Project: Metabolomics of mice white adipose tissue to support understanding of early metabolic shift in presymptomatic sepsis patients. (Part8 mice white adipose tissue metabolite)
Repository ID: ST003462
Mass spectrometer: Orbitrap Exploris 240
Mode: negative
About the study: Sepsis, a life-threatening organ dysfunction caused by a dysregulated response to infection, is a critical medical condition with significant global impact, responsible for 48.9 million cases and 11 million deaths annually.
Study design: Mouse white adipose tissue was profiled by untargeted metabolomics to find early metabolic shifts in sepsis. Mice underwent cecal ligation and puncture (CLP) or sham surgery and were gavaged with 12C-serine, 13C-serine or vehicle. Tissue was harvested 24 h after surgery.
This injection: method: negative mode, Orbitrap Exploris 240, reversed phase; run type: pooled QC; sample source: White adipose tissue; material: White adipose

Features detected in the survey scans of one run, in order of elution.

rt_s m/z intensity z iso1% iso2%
352 223.902 1.0e5 - - -
352 133.907 9.6e4 - - -
352 203.886 8.3e4 - - -
352 325.989 8.3e4 - - -
352 236.930 7.6e4 - - -
352 153.913 7.4e4 - - -
352 163.941 7.1e4 - - -
352 283.856 6.2e4 - - -
352 242.887 5.5e4 - - -
352 327.986 5.2e4 - - -
352 275.918 4.5e4 - - -
353 233.097 7.2e4 - - -
353 611.717 3.7e4 - - -
354 257.913 8.9e4 - - -
354 308.864 8.3e4 - - -
354 91.912 7.6e4 - - -
354 453.787 6.9e4 - - -
354 214.880 3.4e4 - - -
354 262.858 3.3e4 - - -
355 318.798 5.7e4 - - -
355 141.913 4.4e4 - - -
355 309.856 3.8e4 - - -
355 210.885 5.7e4 - - -
355 408.789 3.7e4 - - -
356 330.955 1.1e5 - - -
357 391.210 6.7e4 - - -
357 311.107 6.1e4 - - -
357 274.960 3.4e4 - - -
358 229.156 1.4e5 - - -
358 224.895 9.4e4 - - -
358 93.035 6.2e4 - - -
358 93.909 3.3e4 - - -
358 265.877 3.7e4 - - -
358 223.840 3.5e4 - - -
359 358.198 3.2e4 - - -
360 185.884 5.1e4 - - -
360 259.816 3.3e4 - - -
360 168.836 1.0e5 - - -
361 164.836 1.8e5 - - -
361 238.858 1.3e5 - - -
361 316.801 7.5e4 - - -
361 130.875 5.2e4 - - -
361 210.867 5.0e4 - - -
362 227.104 1.8e5 - - -
362 245.114 1.5e5 - - -
362 285.909 4.6e4 - - -
362 300.193 3.6e4 - - -
362 227.140 3.8e4 - - -
364 233.097 1.7e5 - - -
364 293.151 1.4e5 - - -
364 129.056 6.1e4 - - -
364 231.871 1.2e5 - - -
365 278.115 1.8e5 - - -
366 171.012 1.1e5 - - -
366 248.904 8.6e4 - - -
366 133.907 7.4e4 - - -
366 195.913 3.4e4 - - -
366 279.906 7.1e4 - - -
366 289.934 6.6e4 - - -
367 330.203 8.1e4 - - -
367 374.078 6.5e4 - - -
367 357.250 6.2e4 - - -
367 364.049 6.0e4 - - -
368 288.157 9.1e4 - - -
368 221.093 7.3e4 - - -
368 346.162 7.2e4 - - -
368 261.128 9.6e4 - - -
368 201.124 3.9e4 - - -
369 875.420 1.7e5 2 102 -
369 315.118 6.7e4 - - -
369 300.193 4.0e4 - - -
370 203.082 1.5e5 - - -
370 348.005 1.5e5 - - -
370 349.013 9.9e4 - - -
370 92.920 9.9e4 - - -
370 337.976 5.1e4 - - -
370 817.397 7.0e4 - - -
370 204.897 5.9e4 - - -
370 366.215 4.9e4 - - -
370 327.831 4.2e4 - - -
371 190.054 1.5e5 - - -
371 859.407 1.3e5 2 89 -
371 134.875 3.9e4 - - -
372 117.056 1.4e5 - - -
372 153.900 1.3e5 - - -
372 380.031 9.8e4 - - -
372 243.033 3.8e4 - - -
372 261.864 3.2e4 - - -
372 330.167 5.3e4 - - -
372 145.051 5.2e4 - - -
372 158.847 3.8e4 - - -
373 129.056 1.5e5 - - -
373 392.183 1.1e5 - - -
373 240.855 9.3e4 - - -
373 199.887 5.2e4 - - -
373 319.984 3.2e4 - - -
374 187.861 1.9e5 - - -
374 187.842 3.3e4 - - -
375 197.890 1.4e5 - - -
375 261.128 6.4e4 - - -
376 174.865 4.3e4 - - -
378 575.756 9.8e4 - - -
378 136.872 4.3e4 - - -
378 282.989 1.9e5 - - -
378 387.959 1.4e5 - - -
378 302.914 1.1e5 - - -
378 324.920 1.1e5 - - -
378 372.214 9.3e4 - - -
378 379.930 8.0e4 - - -
378 314.891 6.7e4 - - -
378 369.901 6.0e4 - - -
378 309.947 6.0e4 - - -
378 295.880 4.9e4 - - -
378 294.881 4.9e4 - - -
378 212.882 4.5e4 - - -
378 267.953 3.2e4 - - -
380 354.020 1.6e5 - - -
380 366.046 1.0e5 - - -
380 511.234 9.8e4 1 15 -
380 356.017 9.3e4 - - -
380 329.081 7.7e4 - - -
380 366.215 5.0e4 - - -
380 356.144 3.5e4 - - -
380 293.151 6.4e4 - - -
380 155.897 4.8e4 - - -
380 214.926 3.3e4 - - -
381 852.448 3.7e4 - - -
382 165.019 1.6e5 - - -
382 133.907 7.9e4 - - -
382 121.029 7.1e4 - - -
382 178.904 4.1e4 - - -
382 250.884 5.2e4 - - -
382 341.835 3.4e4 - - -
383 263.140 9.7e4 - - -
383 630.290 9.5e4 - - -
384 949.457 6.0e4 - - -
384 233.861 7.6e4 - - -
384 133.906 6.6e4 - - -
384 220.896 4.2e4 - - -
385 376.040 1.8e5 - - -
385 368.008 1.1e5 - - -
385 401.988 7.6e4 - - -
385 336.106 7.5e4 - - -
385 375.021 5.9e4 - - -
385 647.829 3.7e4 - - -
386 235.858 5.2e4 - - -
387 152.978 5.7e4 - - -
387 178.051 1.7e5 - - -
387 438.073 7.2e4 - - -
388 862.456 1.8e5 2 111 -
388 232.119 9.6e4 - - -
388 367.013 6.8e4 - - -
388 377.042 4.8e4 - - -
388 146.082 4.7e4 - - -
388 314.209 3.9e4 - - -
389 193.877 1.8e5 - - -
389 213.964 1.4e5 - - -
389 243.171 2.0e5 - - -
389 248.887 1.7e5 - - -
389 185.845 1.6e5 - - -
389 246.992 7.5e4 - - -
389 195.874 6.9e4 - - -
389 357.214 4.6e4 - - -
389 332.165 4.5e4 - - -
389 280.004 4.4e4 - - -
390 269.975 7.5e4 - - -
391 456.294 1.2e5 - - -
391 406.050 7.7e4 - - -
391 271.166 6.8e4 - - -
391 681.839 3.7e4 - - -
392 388.005 1.0e5 - - -
392 400.031 8.7e4 - - -
392 385.246 7.5e4 - - -
392 390.002 7.1e4 - - -
392 363.065 6.6e4 - - -
392 257.049 4.9e4 - - -
392 499.239 3.6e4 - - -
392 134.914 3.3e4 - - -
393 295.112 8.9e4 - - -
393 137.024 7.9e4 - - -
393 599.274 6.8e4 - - -
393 785.898 1.0e5 2 82 -
393 406.199 5.8e4 - - -
394 343.199 7.3e4 - - -
395 302.151 1.7e5 - - -
395 330.204 1.0e5 - - -
395 327.135 1.8e5 - - -
395 243.890 1.3e5 - - -
395 234.924 9.2e4 - - -
395 169.925 7.1e4 - - -
396 378.065 1.8e5 - - -
396 368.036 9.8e4 - - -
396 313.955 3.6e4 - - -
397 300.193 1.1e5 - - -
397 391.199 6.1e4 - - -
397 270.971 5.3e4 - - -
397 286.177 5.3e4 - - -
397 366.146 4.0e4 - - -
397 414.186 3.3e4 - - -
397 138.907 1.5e5 - - -
